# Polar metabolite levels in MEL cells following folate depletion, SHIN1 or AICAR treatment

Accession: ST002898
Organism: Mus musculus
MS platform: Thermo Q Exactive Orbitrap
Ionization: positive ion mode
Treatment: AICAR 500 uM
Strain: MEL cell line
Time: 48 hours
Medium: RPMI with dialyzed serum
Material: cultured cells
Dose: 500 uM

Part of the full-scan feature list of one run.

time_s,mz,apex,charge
34,171.113,2.1e6,-
39,149.024,1.3e6,-
70,149.024,1.3e6,-
87,144.982,4.5e5,-
91,104.071,9.3e5,-
96,889.500,5.5e5,-
97,812.546,1.9e6,1
97,387.290,1.9e6,1
97,821.533,1.3e6,1
97,867.517,1.3e6,1
97,862.559,1.1e6,1
97,311.258,9.0e5,1
97,864.573,8.3e5,-
97,363.290,8.1e5,1
97,337.274,7.9e5,1
97,869.531,6.3e5,-
97,849.507,5.8e5,-
97,775.544,5.4e5,-
97,803.522,4.6e5,-
97,341.305,3.2e5,1
97,845.531,2.9e5,-
98,313.274,1.0e6,1
98,549.489,3.0e5,-
99,834.531,2.0e6,1
99,784.512,1.8e6,-
99,808.512,1.4e6,1
99,887.405,1.2e6,-
99,788.546,1.2e6,-
99,762.530,1.1e6,1
99,651.535,7.8e5,-
99,930.606,7.5e5,-
99,814.560,7.4e5,-
99,653.551,5.9e5,-
99,584.525,5.6e5,-
99,567.439,5.6e5,-
99,816.576,5.1e5,-
99,774.537,5.0e5,-
99,860.543,4.8e5,-
99,926.576,4.3e5,-
99,463.379,3.5e5,-
99,655.491,3.3e5,-
99,445.368,2.7e5,1
99,877.564,2.6e5,-
99,369.352,1.2e6,1
100,902.576,2.1e6,1
100,858.599,2.0e6,1
100,880.586,1.9e6,1
100,752.521,1.6e6,-
100,625.519,1.6e6,1
100,663.455,1.5e6,1
100,860.616,1.4e6,-
100,429.373,1.4e6,1
100,680.479,1.3e6,-
100,786.526,1.3e6,-
100,878.570,1.3e6,1
100,828.554,1.2e6,1
100,852.554,1.1e6,1
100,928.591,8.9e5,1
100,734.499,8.7e5,1
100,612.556,8.4e5,-
100,603.535,8.1e5,-
100,629.550,7.7e5,-
100,637.305,7.4e5,-
100,536.166,6.8e5,3
100,611.464,6.7e5,-
100,702.213,5.5e5,-
100,520.509,5.3e5,1
100,533.719,5.0e5,3
100,601.520,4.8e5,-
100,599.504,4.8e5,-
100,575.504,4.7e5,-
100,519.378,3.8e5,-
100,336.311,3.3e5,-
100,524.709,3.1e5,-
100,859.532,2.9e5,-
100,523.413,2.6e5,1
100,538.520,1.4e6,1
102,748.524,2.4e6,1
102,654.332,2.3e6,1
102,818.606,2.1e6,1
102,81.393,2.1e6,-
102,722.511,2.1e6,1
102,794.567,1.8e6,-
102,436.342,1.4e6,-
102,821.624,1.4e6,-
102,89.842,1.2e6,-
102,610.184,1.2e6,1
102,820.584,1.2e6,1
102,86.952,1.1e6,-
102,92.509,9.6e5,-
102,684.203,9.5e5,-
102,681.493,9.1e5,2
102,89.618,8.9e5,-
102,747.535,8.8e5,2
102,785.515,8.7e5,-
102,563.403,8.6e5,-
102,704.010,7.6e5,-
102,800.579,7.4e5,-
102,814.076,7.3e5,-
102,548.729,7.3e5,-
102,819.573,7.2e5,-
102,607.096,7.1e5,3
102,714.507,6.6e5,-
102,84.061,6.4e5,-
102,86.727,6.2e5,-
102,416.268,5.9e5,-
102,615.455,5.9e5,-
102,121.029,5.9e5,-
102,659.984,5.8e5,-
102,92.733,5.3e5,-
102,87.063,5.3e5,-
102,711.505,5.1e5,-
102,89.617,5.0e5,-
102,776.233,4.9e5,-
102,89.841,4.7e5,-
102,578.079,4.7e5,-
102,92.507,4.7e5,-
102,92.620,4.7e5,-
102,86.950,4.7e5,-
102,89.729,4.6e5,-
102,645.465,4.6e5,-
102,876.560,4.4e5,-
102,71.085,3.7e5,-
102,509.699,3.3e5,-
102,495.023,3.1e5,-
102,86.726,3.0e5,-
102,88.289,3.0e5,-
102,285.242,2.6e5,-
103,279.159,2.1e6,1
103,703.510,1.9e6,-
103,84.507,1.7e6,-
103,771.572,1.2e6,-
103,743.541,1.1e6,-
103,621.770,9.8e5,3
103,167.034,7.7e5,-
103,740.559,7.0e5,-
103,824.579,6.9e5,-
103,91.717,6.5e5,-
103,726.023,6.5e5,-
103,597.752,5.8e5,-
103,790.573,5.6e5,-
103,646.614,5.5e5,-
103,726.507,5.2e5,-
103,628.194,5.1e5,-
103,190.050,5.0e5,-
103,79.840,4.9e5,-
103,519.043,4.7e5,-
103,799.565,4.4e5,-
103,85.841,3.8e5,-
103,539.050,3.6e5,1
103,549.063,3.5e5,-
103,261.149,3.2e5,-
103,537.167,3.0e5,-
105,84.283,2.0e6,-
105,659.481,8.3e5,-
105,592.419,6.9e5,-
105,548.395,6.2e5,1
105,413.266,5.4e5,1
105,504.321,5.2e5,1
105,371.101,4.7e5,1
105,468.390,3.3e5,1
105,92.844,3.0e5,-
105,512.344,2.8e5,-
105,488.326,2.7e5,-
105,460.294,6.4e5,1
106,742.537,2.3e6,-
106,818.569,1.1e6,-
106,795.572,1.0e6,-
106,691.546,9.4e5,-
106,774.563,8.5e5,-
106,753.525,7.5e5,-
106,667.479,5.3e5,-
106,437.346,5.0e5,-
106,78.278,4.9e5,-
106,78.391,4.8e5,-
106,733.488,4.5e5,-
106,539.385,3.9e5,-
106,424.364,3.8e5,1
106,504.702,3.6e5,-
106,84.060,3.6e5,-
106,364.342,3.2e5,-
106,87.622,3.2e5,-
106,536.876,2.7e5,-
107,820.622,2.4e6,-
107,81.506,2.4e6,-
107,728.523,2.4e6,1
107,676.491,2.2e6,1
107,184.073,2.2e6,-
107,84.396,2.1e6,-
107,767.577,2.0e6,-
107,752.558,2.0e6,-
107,87.511,1.8e6,-
107,798.599,1.7e6,1
107,87.176,1.7e6,-
107,690.507,1.7e6,1
107,84.619,1.6e6,-
107,726.543,1.5e6,-
107,796.583,1.5e6,1
107,793.556,1.4e6,-
107,791.539,1.1e6,-
